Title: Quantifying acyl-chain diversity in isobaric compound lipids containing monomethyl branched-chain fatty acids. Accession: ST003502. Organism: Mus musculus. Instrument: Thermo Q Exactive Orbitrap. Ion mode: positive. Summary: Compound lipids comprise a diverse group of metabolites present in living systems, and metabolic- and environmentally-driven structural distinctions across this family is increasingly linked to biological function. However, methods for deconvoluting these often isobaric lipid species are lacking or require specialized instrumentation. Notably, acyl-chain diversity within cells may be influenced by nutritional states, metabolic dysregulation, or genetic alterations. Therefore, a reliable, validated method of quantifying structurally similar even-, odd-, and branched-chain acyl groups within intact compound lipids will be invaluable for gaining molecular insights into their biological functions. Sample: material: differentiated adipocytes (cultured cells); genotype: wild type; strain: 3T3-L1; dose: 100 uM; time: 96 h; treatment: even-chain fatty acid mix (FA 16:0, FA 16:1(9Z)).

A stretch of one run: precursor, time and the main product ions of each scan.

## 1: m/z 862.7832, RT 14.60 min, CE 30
         m/z         相対強度
      92.010         1000
     132.837          855
     287.248          903
     350.138          960

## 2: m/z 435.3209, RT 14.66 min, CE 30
         m/z         相対強度
      92.010          975
      95.023          698
     101.119          791
     355.117         1000

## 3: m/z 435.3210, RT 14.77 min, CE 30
         m/z         相対強度
      50.930          579
      56.160          536
      68.248          626
      71.565          562
      88.655          662
      88.686          601
      92.011         1000
     130.319          708
     371.118          679
     410.555          832

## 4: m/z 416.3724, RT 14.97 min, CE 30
         m/z         相対強度
      63.131          876
     121.792          885
     122.000          862
     255.635          976
     255.700         1000

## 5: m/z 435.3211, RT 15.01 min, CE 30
         m/z         相対強度
      53.674          673
      54.881          702
      56.330          703
      68.827          762
      89.155          745
     215.035          819
     277.209          884
     283.362         1000

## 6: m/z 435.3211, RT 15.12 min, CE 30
         m/z         相対強度
      67.956          800
     120.946          790
     149.022         1000
     150.898          899

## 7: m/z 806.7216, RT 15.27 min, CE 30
         m/z         相対強度
      92.006          458
      92.012         1000
     204.111          332
     226.051          308
     319.976          408
     345.377          372
     371.132          364
     414.269          712
     415.274          441

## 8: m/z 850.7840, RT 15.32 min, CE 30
         m/z         相対強度
      92.008         1000
     100.148          240
     182.728          256
     253.683          286
     445.624          286
     740.326          304

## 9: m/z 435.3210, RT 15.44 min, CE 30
         m/z         相対強度
      58.474          269
      60.064          306
      85.258          339
      85.426          352
      91.781          332
      92.012         1000
      95.454          391
      95.502          321
     114.467          342
     178.670          362

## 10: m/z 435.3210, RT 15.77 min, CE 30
         m/z         相対強度
      53.856          675
      65.754          726
      78.280          616
     216.919         1000
     238.261          807

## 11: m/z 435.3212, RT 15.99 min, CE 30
         m/z         相対強度
      64.977          714
      66.017          758
     127.032          868
     364.746         1000

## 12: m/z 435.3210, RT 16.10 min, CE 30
         m/z         相対強度
      50.619          698
      56.110          679
      60.126          608
      65.492          778
      66.577          735
      71.493          731
      90.151          729
      92.012          961
      98.683          960
     120.428          718
     122.290          701
     163.363          729
     257.951          955
     386.079         1000

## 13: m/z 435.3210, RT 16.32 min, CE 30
         m/z         相対強度
     135.131          991
     149.024         1000
     176.163          794
     199.108          775

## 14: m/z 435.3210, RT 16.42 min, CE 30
         m/z         相対強度
      92.980          968
     114.040          898
     261.889          966
     276.980         1000

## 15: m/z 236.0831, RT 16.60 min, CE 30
         m/z         相対強度
      51.141           53
      52.772           41
      54.516           53
      60.579           48
      60.812           50
      62.476           49
     107.519           52
     110.073           53
     120.810           59
     135.656           56
     138.265           62
     147.604           62
     161.837           53
     183.493           58
     236.083         1000

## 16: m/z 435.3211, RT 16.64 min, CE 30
         m/z         相対強度
      50.994          768
      56.502          696
      60.462          768
      92.012          991
     140.921          846
     175.591          964
     214.529         1000
     366.490          931

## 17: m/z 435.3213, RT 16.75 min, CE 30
         m/z         相対強度
      53.321          578
      60.242          625
      69.564          742
      92.010         1000
     120.797          760
     129.936          705
     289.603          788
     417.503          695

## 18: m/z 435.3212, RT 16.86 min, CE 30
         m/z         相対強度
      50.507          571
      78.803          765
      92.011         1000
     137.675          734
     138.677          814
     178.524          788
     182.932          766
     226.046          843
     419.558          881

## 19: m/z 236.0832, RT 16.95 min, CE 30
         m/z         相対強度
      51.677           54
      52.290           49
      66.808           52
      68.616           52
      82.574           59
      88.841           65
     200.197           64
     204.284           75
     236.083         1000

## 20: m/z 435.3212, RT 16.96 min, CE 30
         m/z         相対強度
      58.258          657
      58.403          666
      78.340          681
      92.011         1000
     113.637          838
     200.561          727
     224.805          780

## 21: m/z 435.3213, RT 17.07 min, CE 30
         m/z         相対強度
      51.871          313
      54.824          361
      88.180          362
      88.332          390
      92.010         1000
     119.581          427
     121.401          374
     235.137          447
     431.442          393

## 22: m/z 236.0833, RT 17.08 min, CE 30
         m/z         相対強度
      55.515           50
      92.779           60
     104.343           60
     124.548           57
     173.583           64
     174.123           71
     236.083         1000

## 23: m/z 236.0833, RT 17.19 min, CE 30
         m/z         相対強度
     113.111           60
     198.778           65
     228.275           69
     236.083         1000

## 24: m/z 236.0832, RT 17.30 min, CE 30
         m/z         相対強度
      56.121           53
      61.139           54
      65.160           68
      74.602           58
      89.421           66
      92.009           74
     152.439           68
     236.083         1000

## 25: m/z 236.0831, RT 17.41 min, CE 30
         m/z         相対強度
      63.067           65
     174.195           77
     228.144           65
     236.083         1000

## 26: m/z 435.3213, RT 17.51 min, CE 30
         m/z         相対強度
      58.788          907
      60.219          620
      81.220          851
      82.380          767
      88.883         1000
     292.803          780

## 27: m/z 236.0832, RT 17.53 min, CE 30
         m/z         相対強度
      50.692           64
      52.735           66
      53.694           61
      53.702           64
      60.393           69
      62.838           64
      65.465           69
      73.153           71
     113.760           77
     143.709           83
     143.828           79
     161.211           81
     236.082         1000

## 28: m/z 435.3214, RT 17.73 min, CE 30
         m/z         相対強度
      51.979          594
      92.010          895
     215.271          911
     234.080         1000

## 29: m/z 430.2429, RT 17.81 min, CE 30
         m/z         相対強度
      57.707          585
      65.312          703
      69.224          632
      92.011         1000
     193.633          697
     290.127          820
     299.571          741

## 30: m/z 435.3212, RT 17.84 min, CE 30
         m/z         相対強度
      53.569          810
      54.859          920
     275.593         1000
